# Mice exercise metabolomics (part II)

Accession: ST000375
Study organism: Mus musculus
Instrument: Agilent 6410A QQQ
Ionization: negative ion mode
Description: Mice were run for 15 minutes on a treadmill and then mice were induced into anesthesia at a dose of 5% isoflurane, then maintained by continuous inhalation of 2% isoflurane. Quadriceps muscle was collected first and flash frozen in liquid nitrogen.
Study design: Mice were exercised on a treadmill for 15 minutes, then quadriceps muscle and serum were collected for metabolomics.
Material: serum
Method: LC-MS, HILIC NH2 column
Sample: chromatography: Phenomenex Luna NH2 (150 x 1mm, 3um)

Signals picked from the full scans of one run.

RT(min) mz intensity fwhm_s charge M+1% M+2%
1.96 880.023 8.9e2 29 - - -
1.96 675.527 7.7e2 13 - - -
1.97 222.954 1.6e3 12 - - -
1.97 300.931 1.2e3 11 - - -
1.97 405.313 1.1e3 20 - - -
1.97 435.174 8.5e2 13 - - -
1.97 396.276 8.2e2 19 - - -
1.97 224.947 7.2e2 10 - - -
1.97 284.960 6.7e2 8 - - -
1.99 243.181 1.7e3 16 - - -
1.99 223.135 1.6e3 16 - - -
1.99 703.563 9.9e2 16 - - -
1.99 651.605 7.8e2 23 - - -
1.99 471.251 6.9e2 12 - - -
2.01 602.532 2.2e3 15 1 20 -
2.01 623.573 1.9e3 24 1 54 -
2.01 535.521 1.5e3 12 1 42 -
2.01 595.541 1.1e3 22 1 54 -
2.02 171.137 1.6e3 7 - - -
2.02 239.060 1.5e3 31 - - -
2.02 222.951 1.3e3 16 - - -
2.02 253.092 1.1e3 17 - - -
2.02 437.296 9.3e2 12 - - -
2.02 364.355 7.4e2 10 - - -
2.02 586.342 7.2e2 19 - - -
2.04 239.063 1.6e3 11 - - -
2.04 365.246 1.5e3 20 - - -
2.04 591.582 1.3e3 14 1 41 -
2.04 437.305 1.0e3 15 - - -
2.04 313.082 9.2e2 23 - - -
2.06 256.237 1.7e3 96 - - -
2.06 253.097 1.1e3 12 - - -
2.06 186.974 8.4e2 26 - - -
2.06 288.070 7.5e2 19 - - -
2.07 308.296 2.2e3 12 - - -
2.07 585.343 1.6e3 16 - - -
2.07 123.013 1.5e3 13 - - -
2.07 274.051 1.1e3 13 - - -
2.07 390.294 8.9e2 19 - - -
2.07 334.312 7.2e2 8 - - -
2.11 177.041 7.6e2 12 - - -
2.11 314.908 6.8e2 6 - - -
2.12 286.912 2.1e3 7 - - -
2.12 285.099 1.0e3 8 - - -
2.12 232.997 6.9e2 8 - - -
2.17 248.043 1.2e3 28 - - -
2.19 223.029 1.5e3 22 - - -
2.21 417.074 1.6e3 16 1 39 -
2.21 326.032 7.0e2 8 - - -
2.22 234.006 8.1e2 17 - - -
2.22 208.074 7.8e2 6 - - -
2.22 138.020 6.9e2 33 - - -
2.22 435.167 6.8e2 15 - - -
2.24 190.014 8.1e2 11 - - -
2.24 431.086 7.7e2 24 - - -
2.26 285.102 1.0e3 24 - - -
2.26 171.102 8.7e2 16 - - -
2.27 165.040 1.2e3 23 - - -
2.29 94.926 1.0e3 27 - - -
2.29 158.126 9.6e2 24 - - -
2.29 352.856 8.8e2 25 - - -
2.29 297.045 7.9e2 13 - - -
2.29 437.296 7.4e2 8 - - -
2.29 373.305 6.6e2 8 - - -
2.31 312.910 1.7e3 6 - - -
2.31 199.171 1.3e3 86 - - -
2.32 121.031 1.8e3 46 - - -
2.32 404.306 1.7e3 15 - - -
2.32 354.855 9.3e2 25 - - -
2.32 208.070 8.4e2 7 - - -
2.36 268.801 1.5e3 17 - - -
2.37 263.056 9.6e2 18 - - -
2.37 266.803 9.5e2 16 - - -
2.37 270.796 9.2e2 18 - - -
2.37 727.993 7.6e2 17 - - -
2.39 331.920 1.3e3 11 - - -
2.39 390.826 1.1e3 14 - - -
2.39 259.921 1.0e3 17 - - -
2.39 424.786 1.0e3 13 - - -
2.39 211.134 9.9e2 8 - - -
2.39 392.824 7.3e2 16 - - -
2.41 92.928 1.8e3 20 - - -
2.41 388.823 1.5e3 18 - - -
2.41 1033.988 1.1e3 21 - - -
2.41 389.293 1.1e3 5 - - -
2.41 160.840 7.8e2 9 - - -
2.42 386.820 1.1e3 18 - - -
2.42 274.052 8.1e2 9 - - -
2.42 221.154 7.9e2 11 - - -
2.44 116.929 1.5e3 12 - - -
2.44 422.793 7.1e2 13 - - -
2.46 332.917 1.6e3 15 - - -
2.46 276.933 9.6e2 9 - - -
2.46 329.923 9.5e2 15 - - -
2.46 436.285 7.3e2 13 - - -
2.47 257.924 1.2e3 20 - - -
2.47 437.279 7.9e2 6 - - -
2.47 415.176 6.6e2 9 - - -
2.49 997.014 2.0e3 47 - - -
2.49 855.981 1.9e3 15 1 21 41
2.49 273.154 1.9e3 4 - - -
2.49 967.999 1.8e3 21 1 24 -
2.49 272.152 1.3e3 6 - - -
2.49 144.067 1.1e3 17 - - -
2.49 983.997 8.1e2 21 - - -
2.49 260.920 7.1e2 25 - - -
2.51 236.180 2.1e3 5 - - -
2.51 357.121 1.6e3 5 - - -
2.51 150.886 8.0e2 18 - - -
2.51 135.895 7.3e2 30 - - -
2.51 505.213 6.6e2 7 - - -
2.52 171.139 2.1e3 166 - - -
2.52 744.948 6.7e2 12 - - -
2.54 694.954 1.9e3 5 - - -
2.54 234.003 1.3e3 7 - - -
2.54 190.015 1.0e3 3 - - -
2.54 649.075 9.2e2 3 - - -
2.54 146.025 8.7e2 15 - - -
2.56 280.985 1.0e3 8 - - -
2.57 790.539 1.9e3 6 1 55 -
2.57 130.992 1.2e3 9 - - -
2.57 762.511 6.7e2 4 - - -
2.59 644.960 2.0e3 7 - - -
2.59 580.966 8.5e2 6 - - -
2.59 265.151 7.2e2 8 - - -
2.61 594.961 1.6e3 9 - - -
2.61 180.989 9.6e2 14 - - -
2.62 230.987 1.5e3 15 - - -
2.62 409.095 1.3e3 10 - - -
2.62 198.956 7.2e2 11 - - -
2.64 154.948 2.1e3 131 - - -
2.64 314.908 1.1e3 12 - - -
2.64 287.056 9.6e2 6 - - -
2.64 444.973 9.4e2 8 - - -
2.64 530.967 7.8e2 10 - - -
2.67 194.907 1.6e3 22 - - -
2.67 544.965 1.5e3 13 - - -
2.67 339.039 6.8e2 9 - - -
2.69 158.058 1.8e3 15 - - -
2.69 332.916 1.3e3 65 - - -
2.71 444.978 1.1e3 7 - - -
2.71 430.971 1.0e3 13 - - -
2.72 263.056 1.8e3 11 - - -
2.72 365.031 1.1e3 37 - - -
2.72 430.976 9.0e2 22 - - -
2.76 413.105 1.5e3 19 - - -
2.76 339.034 7.2e2 7 - - -
2.77 413.110 1.3e3 6 - - -
2.77 336.899 9.7e2 22 - - -
2.77 194.986 6.9e2 18 - - -
2.79 794.950 1.4e3 24 - - -
2.81 287.057 1.2e3 11 - - -
2.81 380.977 1.1e3 17 - - -
2.81 257.927 1.0e3 23 - - -
2.81 209.936 8.5e2 22 - - -
2.82 744.951 1.2e3 25 - - -
2.82 227.205 1.1e3 10 - - -
2.82 276.935 8.4e2 19 - - -
2.82 345.090 7.5e2 19 - - -
2.84 444.975 1.4e3 10 - - -
2.86 263.055 2.1e3 42 - - -
2.86 694.956 1.3e3 20 - - -
2.86 375.133 1.1e3 18 - - -
2.86 394.976 1.1e3 92 - - -
2.86 135.972 8.2e2 33 - - -
2.86 271.088 7.3e2 31 - - -
2.86 198.954 6.7e2 16 - - -
2.87 263.057 1.8e3 11 - - -
2.87 194.991 8.3e2 8 - - -
2.89 644.959 1.6e3 19 - - -
2.89 412.110 8.8e2 17 - - -
2.89 313.911 8.3e2 19 - - -
2.89 956.242 7.3e2 9 - - -
2.91 255.089 8.5e2 6 - - -
2.92 314.907 1.2e3 118 - - -
2.92 259.923 1.0e3 21 - - -
2.92 276.051 7.2e2 14 - - -
2.94 336.899 1.1e3 69 - - -
2.94 241.218 9.0e2 43 - - -
2.94 174.955 6.7e2 24 - - -
2.96 286.914 2.1e3 17 - - -
2.97 311.910 6.9e2 21 - - -
2.99 344.980 9.5e2 28 - - -
3.01 265.149 1.0e3 31 - - -
3.02 544.966 1.3e3 20 - - -
3.02 473.284 1.1e3 7 - - -
3.02 330.970 9.5e2 14 - - -
3.02 198.955 7.4e2 25 - - -
3.04 230.986 1.8e3 36 - - -
3.04 480.970 7.4e2 9 - - -
3.07 141.018 1.7e3 49 - - -
3.07 209.936 1.1e3 21 - - -
3.07 325.021 1.1e3 37 - - -
3.07 430.972 8.7e2 25 - - -
3.11 494.970 1.3e3 37 - - -
3.11 277.051 7.0e2 19 - - -
3.12 208.072 2.0e3 77 - - -
3.12 313.039 1.6e3 6 - - -
3.12 329.094 8.4e2 28 - - -
3.12 281.246 7.2e2 28 - - -
